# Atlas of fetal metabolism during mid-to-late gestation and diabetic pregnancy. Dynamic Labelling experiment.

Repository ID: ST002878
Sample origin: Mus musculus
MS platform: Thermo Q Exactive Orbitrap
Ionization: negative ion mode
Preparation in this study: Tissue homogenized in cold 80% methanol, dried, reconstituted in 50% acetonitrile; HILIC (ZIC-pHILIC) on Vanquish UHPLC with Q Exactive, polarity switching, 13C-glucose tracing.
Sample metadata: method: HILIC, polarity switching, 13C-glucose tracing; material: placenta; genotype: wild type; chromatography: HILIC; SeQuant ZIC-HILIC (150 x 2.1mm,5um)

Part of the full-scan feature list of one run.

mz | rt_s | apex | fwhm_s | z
161.044 | 345 | 3.4e4 | 38 | -
340.042 | 345 | 3.0e4 | 13 | -
197.092 | 345 | 2.7e4 | 26 | -
161.008 | 345 | 2.3e4 | 26 | -
144.029 | 345 | 2.0e4 | 40 | -
136.862 | 345 | 2.0e4 | 16 | -
154.997 | 345 | 1.9e4 | 26 | -
78.957 | 345 | 1.4e4 | 26 | -
102.018 | 348 | 7.6e4 | 99 | -
292.066 | 348 | 5.1e4 | 10 | -
112.987 | 348 | 4.8e4 | 44 | -
191.066 | 348 | 4.6e4 | 16 | -
131.045 | 348 | 4.6e4 | 29 | -
332.124 | 348 | 3.8e4 | 16 | -
284.124 | 348 | 1.9e4 | 20 | -
239.986 | 348 | 1.8e4 | 16 | -
126.904 | 348 | 1.7e4 | 74 | -
470.224 | 348 | 1.7e4 | 20 | -
156.906 | 348 | 1.4e4 | 20 | -
115.052 | 348 | 1.4e4 | 13 | -
141.054 | 348 | 1.2e4 | 16 | -
122.031 | 348 | 1.2e4 | 68 | -
118.003 | 348 | 1.1e4 | 60 | -
100.003 | 348 | 1.1e4 | 63 | -
127.013 | 348 | 9.9e3 | 20 | -
304.066 | 352 | 4.6e4 | 16 | -
320.039 | 352 | 4.1e4 | 13 | -
144.065 | 352 | 4.1e4 | 26 | -
134.924 | 352 | 2.9e4 | 16 | -
260.879 | 355 | 1.7e5 | 10 | -
122.966 | 355 | 1.3e5 | 19 | -
276.853 | 355 | 9.5e4 | 13 | -
140.977 | 355 | 7.9e4 | 19 | -
178.933 | 355 | 5.3e4 | 13 | -
200.941 | 355 | 4.7e4 | 31 | -
383.113 | 355 | 4.6e4 | 13 | -
206.910 | 355 | 2.8e4 | 13 | -
344.900 | 358 | 7.2e4 | 13 | -
193.071 | 358 | 7.1e4 | 16 | -
131.081 | 358 | 4.0e4 | 13 | -
202.082 | 358 | 3.4e4 | 13 | -
258.028 | 358 | 3.3e4 | 16 | -
357.140 | 358 | 2.6e4 | 13 | -
381.202 | 358 | 2.4e4 | 19 | -
140.938 | 358 | 2.4e4 | 19 | -
227.102 | 358 | 2.3e4 | 55 | -
209.029 | 362 | 1.3e5 | 15 | -
262.954 | 362 | 6.9e4 | 21 | -
360.874 | 362 | 5.5e4 | 15 | -
320.091 | 362 | 4.1e4 | 13 | -
72.992 | 362 | 3.4e4 | 32 | -
234.061 | 362 | 2.9e4 | 16 | -
244.944 | 362 | 2.9e4 | 18 | -
198.991 | 362 | 1.7e4 | 13 | -
96.983 | 362 | 1.2e4 | 13 | -
362.949 | 365 | 7.3e4 | 15 | -
196.073 | 365 | 7.1e4 | 18 | -
260.918 | 365 | 6.7e4 | 21 | -
101.026 | 365 | 6.7e4 | 12 | -
278.928 | 365 | 6.3e4 | 21 | -
206.029 | 365 | 5.7e4 | 15 | -
265.030 | 365 | 5.7e4 | 12 | -
346.975 | 365 | 5.1e4 | 12 | -
259.104 | 365 | 4.5e4 | 12 | -
161.055 | 365 | 4.4e4 | 12 | -
290.067 | 365 | 4.2e4 | 15 | -
218.077 | 365 | 4.0e4 | 9 | -
224.998 | 365 | 3.9e4 | 18 | -
330.060 | 365 | 2.9e4 | 12 | -
88.003 | 365 | 2.6e4 | 16 | -
121.051 | 365 | 2.2e4 | 66 | -
327.158 | 368 | 1.5e5 | 18 | -
383.202 | 368 | 1.3e5 | 15 | -
240.972 | 368 | 1.3e5 | 18 | -
116.034 | 368 | 1.2e5 | 18 | -
144.974 | 368 | 1.2e5 | 33 | -
137.057 | 368 | 9.9e4 | 15 | -
150.016 | 368 | 7.8e4 | 18 | -
281.004 | 368 | 7.3e4 | 15 | -
402.116 | 368 | 6.5e4 | 12 | -
183.065 | 368 | 6.1e4 | 15 | -
178.971 | 368 | 5.0e4 | 15 | -
378.923 | 368 | 4.4e4 | 12 | -
201.123 | 368 | 4.3e4 | 12 | -
165.990 | 368 | 3.8e4 | 15 | -
256.049 | 368 | 3.4e4 | 22 | -
262.143 | 368 | 3.1e4 | 18 | -
312.111 | 368 | 2.8e4 | 12 | -
123.055 | 368 | 2.4e4 | 158 | -
145.122 | 368 | 2.2e4 | 148 | -
215.055 | 368 | 2.2e4 | 114 | -
233.006 | 370 | 1.7e5 | 12 | -
139.036 | 370 | 1.6e5 | 15 | -
204.087 | 370 | 1.6e5 | 18 | -
421.254 | 370 | 1.4e5 | 12 | -
381.223 | 370 | 1.4e5 | 12 | -
119.034 | 370 | 1.4e5 | 12 | -
339.140 | 370 | 1.3e5 | 12 | -
540.348 | 370 | 1.3e5 | 12 | 1
362.085 | 370 | 1.2e5 | 15 | -
226.011 | 370 | 1.2e5 | 12 | -
330.079 | 370 | 1.2e5 | 12 | -
238.935 | 370 | 1.1e5 | 15 | -
198.110 | 370 | 1.0e5 | 18 | -
210.037 | 370 | 1.0e5 | 12 | -
344.131 | 370 | 1.0e5 | 15 | -
184.984 | 370 | 9.6e4 | 12 | -
220.081 | 370 | 9.2e4 | 15 | -
521.210 | 370 | 9.2e4 | 12 | -
222.961 | 370 | 8.9e4 | 18 | -
217.032 | 370 | 8.9e4 | 12 | -
481.179 | 370 | 8.8e4 | 12 | -
285.536 | 370 | 8.8e4 | 12 | -
239.032 | 370 | 8.0e4 | 12 | -
100.039 | 370 | 7.5e4 | 15 | -
162.946 | 370 | 7.4e4 | 15 | -
123.005 | 370 | 7.3e4 | 15 | -
276.892 | 370 | 6.8e4 | 21 | -
231.097 | 370 | 6.5e4 | 15 | -
523.189 | 370 | 6.0e4 | 12 | -
158.124 | 370 | 5.5e4 | 12 | -
300.936 | 370 | 5.2e4 | 18 | -
153.031 | 370 | 5.0e4 | 12 | -
159.029 | 370 | 5.0e4 | 12 | -
138.979 | 370 | 4.6e4 | 12 | -
340.967 | 370 | 4.4e4 | 12 | -
296.977 | 370 | 4.3e4 | 12 | -
136.016 | 370 | 4.2e4 | 12 | -
324.993 | 370 | 4.0e4 | 12 | -
182.004 | 370 | 3.9e4 | 12 | -
300.119 | 370 | 3.7e4 | 12 | -
297.118 | 370 | 3.3e4 | 15 | -
164.954 | 370 | 2.8e4 | 251 | -
96.008 | 370 | 2.7e4 | 151 | -
155.010 | 373 | 7.6e4 | 15 | -
236.076 | 373 | 7.6e4 | 18 | -
113.000 | 373 | 6.1e4 | 15 | -
169.010 | 373 | 3.9e4 | 12 | -
310.077 | 376 | 1.3e5 | 14 | -
383.088 | 379 | 1.4e5 | 12 | -
207.988 | 379 | 1.4e5 | 15 | -
435.172 | 379 | 6.1e4 | 21 | -
168.080 | 379 | 4.1e4 | 55 | -
300.038 | 382 | 1.6e5 | 15 | -
298.023 | 382 | 1.6e5 | 15 | -
121.990 | 382 | 1.4e5 | 15 | -
80.964 | 382 | 1.3e5 | 33 | -
253.092 | 382 | 3.5e4 | 24 | -
228.063 | 385 | 1.4e5 | 12 | -
329.024 | 385 | 1.2e5 | 18 | -
263.955 | 385 | 9.7e4 | 15 | -
189.087 | 385 | 8.8e4 | 15 | -
225.960 | 385 | 8.5e4 | 15 | -
319.883 | 385 | 7.4e4 | 12 | -
194.991 | 388 | 1.0e5 | 13 | -
361.875 | 388 | 1.0e5 | 13 | -
226.995 | 388 | 8.9e4 | 16 | -
234.007 | 388 | 7.1e4 | 10 | -
216.050 | 388 | 7.0e4 | 19 | -
455.797 | 388 | 5.7e4 | 10 | -
281.248 | 388 | 3.1e4 | 35 | -
137.034 | 391 | 1.1e5 | 22 | -
190.034 | 391 | 9.3e4 | 69 | -
232.009 | 391 | 6.5e4 | 31 | -
208.985 | 391 | 3.3e4 | 16 | -
163.060 | 391 | 3.1e4 | 31 | -
164.954 | 391 | 2.6e4 | 28 | -
403.554 | 395 | 1.7e5 | 29 | 2
112.987 | 395 | 1.0e5 | 16 | -
329.929 | 395 | 9.8e4 | 16 | -
664.115 | 395 | 7.5e4 | 13 | -
219.026 | 395 | 7.1e4 | 13 | -
309.108 | 395 | 5.1e4 | 19 | -
808.117 | 395 | 4.8e4 | 22 | -
496.710 | 398 | 1.1e5 | 35 | -
245.011 | 398 | 9.3e4 | 13 | -
222.020 | 398 | 8.9e4 | 78 | -
72.992 | 398 | 6.9e4 | 16 | -
98.947 | 398 | 5.9e4 | 13 | -
480.736 | 398 | 5.7e4 | 28 | -
178.933 | 398 | 5.0e4 | 99 | -
552.676 | 398 | 4.8e4 | 28 | -
396.113 | 398 | 4.6e4 | 22 | -
80.010 | 398 | 3.9e4 | 31 | -
303.966 | 398 | 3.7e4 | 28 | -
125.958 | 398 | 3.7e4 | 25 | -
634.621 | 398 | 3.2e4 | 28 | -
134.924 | 398 | 2.8e4 | 13 | -
400.789 | 398 | 2.5e4 | 13 | -
130.021 | 398 | 2.3e4 | 13 | -
265.147 | 398 | 2.1e4 | 13 | -
596.666 | 398 | 2.1e4 | 13 | -
78.957 | 401 | 1.6e5 | 13 | -
443.948 | 401 | 1.6e5 | 13 | -
559.878 | 401 | 1.3e5 | 16 | -
241.011 | 401 | 1.1e5 | 19 | -
211.000 | 401 | 1.1e5 | 19 | -
96.968 | 401 | 9.6e4 | 10 | -
320.843 | 401 | 9.4e4 | 68 | -
461.920 | 401 | 8.0e4 | 22 | -
